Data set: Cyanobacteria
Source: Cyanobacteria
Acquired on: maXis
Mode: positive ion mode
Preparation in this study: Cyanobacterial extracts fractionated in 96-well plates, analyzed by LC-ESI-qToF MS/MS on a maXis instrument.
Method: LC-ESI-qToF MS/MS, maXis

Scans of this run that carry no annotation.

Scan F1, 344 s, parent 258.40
111.02;7
130.12;7
131.00;7
144.99;8
152.05;7
162.97;7
173.88;8
178.94;10
195.12;8
226.12;7
229.13;7
229.53;7
256.26;9
258.28;100

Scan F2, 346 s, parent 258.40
94.05;5
163.14;5
176.49;5
179.11;6
179.96;14
181.96;5
201.91;6
204.08;6
214.91;5
215.15;7
219.10;7
256.26;13
258.28;100
258.33;6

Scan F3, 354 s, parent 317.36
49.97;2
132.09;2
155.09;2
162.97;5
182.58;2
199.94;2
259.46;3
296.23;2
296.95;2
297.14;2
315.19;2
315.22;13
317.14;3
317.21;100

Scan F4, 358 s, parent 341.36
107.08;7
111.62;7
145.08;7
151.11;7
195.09;7
221.94;7
226.08;100
227.08;25
241.11;16
263.11;6
263.17;6
280.16;7
326.35;6
341.20;11

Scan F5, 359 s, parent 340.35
105.07;7
137.04;6
139.07;6
189.13;5
195.10;5
224.10;4
226.08;100
227.09;17
241.11;19
242.11;5
280.16;8
282.45;4
325.22;6
340.19;42

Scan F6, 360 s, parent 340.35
105.07;10
137.04;8
163.07;8
224.10;13
226.08;100
227.09;18
241.11;14
242.11;9
263.10;6
263.12;6
267.14;7
281.25;8
307.83;8
340.19;70

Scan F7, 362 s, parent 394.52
113.02;4
219.90;3
285.17;4
306.88;4
317.20;13
357.14;4
369.23;4
370.36;4
378.56;3
379.18;5
379.69;3
392.31;11
394.26;5
394.33;100

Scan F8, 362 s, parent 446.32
147.12;8
274.15;7
280.94;7
297.07;8
303.09;8
329.49;8
332.21;8
365.17;18
407.82;8
410.13;40
411.12;9
412.12;25
446.10;100
446.16;13

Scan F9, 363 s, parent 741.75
138.05;3
150.05;3
226.95;4
312.15;9
317.14;3
409.21;13
410.20;7
446.10;6
448.10;5
642.33;4
643.29;3
688.02;3
691.57;3
741.38;100

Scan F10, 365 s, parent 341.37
149.09;11
163.07;18
177.12;10
207.14;10
226.09;22
260.15;9
263.13;9
281.99;13
287.11;9
294.10;12
296.28;9
339.19;20
341.21;100
341.26;11

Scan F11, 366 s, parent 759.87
226.95;12
329.17;8
353.20;8
456.18;8
607.02;8
625.19;8
645.80;8
657.76;9
664.10;8
701.09;9
741.50;20
748.78;8
757.48;9
759.50;100

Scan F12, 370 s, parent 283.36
112.91;7
133.10;7
143.09;7
155.09;7
217.20;9
219.18;7
221.13;7
236.13;7
240.59;7
245.23;12
256.65;7
279.24;7
283.17;7
283.22;100

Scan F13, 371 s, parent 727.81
243.12;9
277.15;8
308.16;11
327.25;9
425.18;8
436.23;8
438.22;9
478.03;8
596.78;11
671.27;9
677.62;8
694.80;10
726.29;8
727.46;100

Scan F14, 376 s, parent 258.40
62.39;7
113.10;7
133.38;7
135.05;7
168.09;8
187.99;7
211.19;6
218.63;6
219.10;6
224.57;6
236.67;6
256.30;27
258.09;8
258.28;100

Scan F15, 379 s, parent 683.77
93.07;2
157.10;2
171.06;2
174.94;2
180.64;2
205.08;2
226.95;3
243.11;2
301.15;2
371.16;3
419.22;4
430.94;2
626.32;2
683.43;100

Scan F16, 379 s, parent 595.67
156.95;6
220.93;5
259.09;4
259.11;4
280.20;5
379.43;5
427.05;5
430.09;4
455.03;4
496.48;6
516.82;5
528.50;5
593.35;4
595.38;100

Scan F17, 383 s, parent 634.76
58.45;43
226.95;43
235.13;39
291.24;44
319.16;38
319.22;79
320.74;50
337.23;46
355.22;39
426.00;43
473.99;50
603.56;41
617.41;42
634.44;100

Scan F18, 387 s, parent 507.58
174.09;5
215.09;6
242.11;5
257.10;11
260.08;5
275.11;5
317.11;14
354.20;7
421.22;10
430.21;5
435.24;7
459.18;5
507.33;100
507.41;5

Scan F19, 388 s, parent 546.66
204.16;63
214.05;69
226.95;60
229.08;53
326.16;64
361.75;56
371.19;54
401.12;59
431.24;55
447.17;69
449.32;67
530.37;83
543.76;58
546.40;100

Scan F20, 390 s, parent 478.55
193.08;7
211.07;9
211.15;7
222.07;7
229.07;9
247.08;11
289.08;11
350.18;7
401.16;8
404.32;9
434.25;21
435.26;19
457.25;7
478.32;100

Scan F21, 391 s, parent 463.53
94.11;2
155.02;2
194.00;2
201.08;2
233.03;3
236.05;2
337.16;3
343.02;2
353.20;3
388.04;3
421.25;2
430.05;2
455.74;2
463.30;100

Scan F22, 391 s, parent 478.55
144.01;4
161.16;4
176.15;4
211.06;7
266.09;4
286.07;4
289.08;5
351.18;4
362.18;4
434.26;10
435.26;6
449.27;7
478.32;100
478.92;4

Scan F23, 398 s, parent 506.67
182.08;58
191.10;50
211.06;51
214.99;50
221.15;58
249.02;49
330.14;46
338.28;53
379.24;53
381.20;76
435.80;48
467.35;49
488.41;88
506.42;100

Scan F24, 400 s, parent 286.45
91.05;5
106.11;6
115.91;5
144.10;5
171.07;6
195.08;4
219.17;4
220.93;8
238.06;5
254.61;4
268.29;5
268.96;5
284.33;11
286.31;100

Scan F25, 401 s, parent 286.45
134.97;8
159.13;6
161.99;6
200.12;6
218.15;6
218.91;6
229.01;6
235.12;6
268.29;6
269.30;6
284.30;11
284.33;9
286.08;6
286.31;100

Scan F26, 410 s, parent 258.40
108.05;6
141.08;6
145.92;6
160.44;7
160.99;6
175.15;6
190.59;6
214.10;6
215.03;7
219.10;6
238.09;6
256.26;11
256.30;6
258.28;100

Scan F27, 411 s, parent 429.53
158.03;10
158.96;12
226.95;24
250.14;9
251.18;10
272.16;9
284.92;9
310.14;9
350.87;9
351.21;9
359.22;9
395.30;9
409.15;10
429.32;100

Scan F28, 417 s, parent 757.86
158.97;17
226.96;18
310.13;15
346.88;14
365.11;17
479.77;16
496.31;15
559.95;14
636.12;15
645.38;15
660.44;14
670.81;15
679.33;20
757.49;100

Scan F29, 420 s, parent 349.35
121.10;11
123.12;6
149.13;11
151.11;8
161.13;7
208.17;7
235.20;6
270.32;7
305.28;9
315.26;6
316.27;6
333.28;48
334.28;16
349.18;100

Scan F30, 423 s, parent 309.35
191.00;8
230.96;7
235.57;8
242.34;8
244.15;7
257.42;8
259.90;8
272.88;8
284.53;7
289.25;9
293.28;7
309.13;10
309.20;100
309.59;8

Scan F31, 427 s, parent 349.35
148.12;5
176.13;5
186.92;6
191.14;5
203.18;6
251.93;6
292.22;6
304.57;5
306.18;5
319.08;6
331.30;5
332.29;9
333.27;8
349.18;100

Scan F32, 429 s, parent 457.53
111.04;8
179.97;8
184.89;8
254.12;8
267.72;9
275.08;10
298.17;8
318.20;13
344.24;8
349.18;14
350.19;8
455.25;26
455.32;13
457.30;100

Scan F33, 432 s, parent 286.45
60.78;7
106.08;6
111.21;6
138.64;7
145.10;6
205.52;6
220.94;15
239.47;7
253.12;6
254.13;7
257.54;8
284.29;6
284.33;20
286.31;100

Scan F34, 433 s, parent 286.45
72.76;2
84.86;3
117.09;2
117.63;2
146.06;3
175.05;2
220.93;3
238.36;2
252.63;3
259.25;3
268.25;3
268.30;2
284.33;17
286.31;100

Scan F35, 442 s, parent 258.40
101.62;7
117.02;7
129.40;7
132.10;7
179.96;7
180.95;8
197.97;7
206.62;6
214.92;8
219.11;8
231.08;6
237.13;8
256.27;9
258.28;100

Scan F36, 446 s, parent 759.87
197.97;10
288.93;8
363.25;9
435.93;9
492.89;9
575.38;15
617.12;12
620.41;11
640.89;9
681.15;9
743.48;9
756.47;11
757.49;69
759.50;100

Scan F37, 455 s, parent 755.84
249.88;7
262.18;64
363.23;9
374.30;8
383.23;8
385.19;7
389.19;13
392.31;83
422.08;8
504.34;8
557.34;10
600.38;7
753.44;8
755.47;100

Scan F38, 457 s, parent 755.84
208.60;3
231.13;3
236.16;3
262.18;40
263.19;4
293.20;3
365.75;3
374.31;5
391.31;3
392.31;100
393.31;4
575.84;3
737.46;4
755.47;40

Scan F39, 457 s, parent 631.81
168.71;6
169.12;5
182.08;4
188.83;5
192.13;5
202.90;5
239.84;5
261.11;5
262.18;100
263.12;7
263.18;23
264.18;6
392.31;58
393.31;26

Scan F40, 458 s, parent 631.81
148.00;4
158.62;5
162.71;5
188.68;5
226.95;4
262.18;100
263.12;5
263.18;23
264.13;6
281.14;5
303.20;5
392.31;53
393.31;16
548.28;4

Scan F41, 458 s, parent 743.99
111.68;7
133.10;5
166.09;5
262.17;16
315.08;5
374.30;100
375.08;5
375.31;38
376.32;19
392.31;9
572.85;5
612.25;5
741.42;5
741.50;7

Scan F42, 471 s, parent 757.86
65.49;3
151.10;3
222.12;3
391.21;6
392.30;3
393.20;3
408.20;3
418.88;3
498.95;3
645.36;3
707.99;3
739.47;6
755.47;6
757.49;100

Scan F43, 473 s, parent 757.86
288.92;3
387.31;2
389.26;4
391.21;3
392.31;4
416.04;2
554.86;3
559.35;5
645.36;2
742.48;2
754.19;3
755.46;6
757.49;100
757.62;3

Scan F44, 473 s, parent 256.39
130.12;7
131.08;6
139.11;6
164.98;6
176.09;6
181.01;6
182.12;5
184.94;7
191.99;7
216.41;7
222.64;6
233.09;6
237.15;6
256.26;100

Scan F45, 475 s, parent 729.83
158.96;7
226.95;17
301.21;6
350.89;6
362.92;10
404.11;7
430.93;6
441.29;6
602.38;25
603.37;8
604.38;8
616.38;6
727.45;12
729.47;100

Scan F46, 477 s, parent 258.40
93.06;8
146.08;7
158.06;9
171.55;7
197.98;7
224.60;7
233.01;8
236.95;7
244.19;10
254.17;9
256.26;32
256.29;8
258.00;8
258.28;100

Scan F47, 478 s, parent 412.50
126.84;6
167.10;6
325.29;6
343.23;6
368.03;5
369.04;6
376.32;100
377.32;26
393.27;6
393.32;7
397.30;8
409.34;6
410.37;6
412.29;23

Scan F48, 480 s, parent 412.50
141.01;7
215.14;6
236.03;6
285.21;6
311.18;6
365.20;6
370.15;6
376.32;100
377.32;32
381.22;7
382.31;6
382.73;6
410.36;6
412.29;58

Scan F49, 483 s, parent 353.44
100.08;6
142.16;15
162.97;5
175.15;11
210.15;6
212.20;7
224.21;6
249.15;6
308.68;6
335.29;11
336.32;8
338.35;7
353.26;100
353.33;7

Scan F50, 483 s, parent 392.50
206.21;11
221.17;18
250.17;16
262.18;54
319.30;16
320.31;11
325.27;11
336.32;17
337.34;17
338.36;12
344.83;12
362.23;10
374.30;14
392.31;100

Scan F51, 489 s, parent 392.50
178.12;13
179.13;9
191.99;9
221.17;19
262.18;40
263.18;9
286.20;11
310.23;9
346.22;8
349.17;10
374.30;11
385.21;9
390.30;12
392.31;100

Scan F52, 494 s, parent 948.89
259.89;48
349.21;55
673.28;49
816.31;47
818.37;60
847.39;63
848.33;85
854.40;48
886.82;63
888.45;63
901.40;65
916.42;71
917.43;49
931.45;100

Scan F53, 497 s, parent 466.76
265.96;6
277.18;5
304.17;5
307.87;4
334.16;6
353.26;7
360.88;6
421.94;4
422.87;5
439.82;4
447.95;5
463.32;5
464.23;4
466.53;100

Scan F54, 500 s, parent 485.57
101.06;7
129.99;6
188.90;7
248.20;6
299.70;6
346.23;9
409.26;6
419.17;7
440.35;7
441.48;8
442.20;7
451.77;7
483.38;11
485.33;100

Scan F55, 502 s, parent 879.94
237.14;48
250.98;47
273.20;47
363.93;47
382.84;52
441.79;47
467.26;100
467.33;51
559.00;63
566.17;47
682.40;54
743.76;47
782.58;51
879.66;65

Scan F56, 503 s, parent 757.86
147.12;5
331.19;4
376.31;8
391.21;10
404.91;4
435.22;4
672.29;4
681.33;5
690.78;6
691.71;5
720.89;4
730.54;4
755.47;14
757.48;100

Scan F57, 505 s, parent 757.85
55.99;3
216.93;4
226.95;8
288.92;8
292.90;4
376.32;6
391.20;4
485.18;3
651.69;3
662.79;4
755.08;3
755.47;9
757.48;100
758.03;5

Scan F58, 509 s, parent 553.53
97.10;5
226.96;4
235.13;5
243.14;4
254.15;6
262.92;4
318.66;4
352.91;6
419.19;7
486.88;5
488.38;5
497.37;4
509.34;4
553.25;100

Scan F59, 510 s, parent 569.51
201.01;3
203.15;3
226.95;6
265.03;3
349.27;4
362.92;4
367.19;3
373.82;3
409.16;3
430.92;4
509.14;3
567.37;4
567.45;3
569.23;100

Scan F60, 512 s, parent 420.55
60.17;8
94.03;8
116.33;8
151.08;9
164.10;10
193.14;9
207.15;8
219.18;9
248.20;10
249.20;25
250.21;8
278.20;23
402.33;26
420.34;100
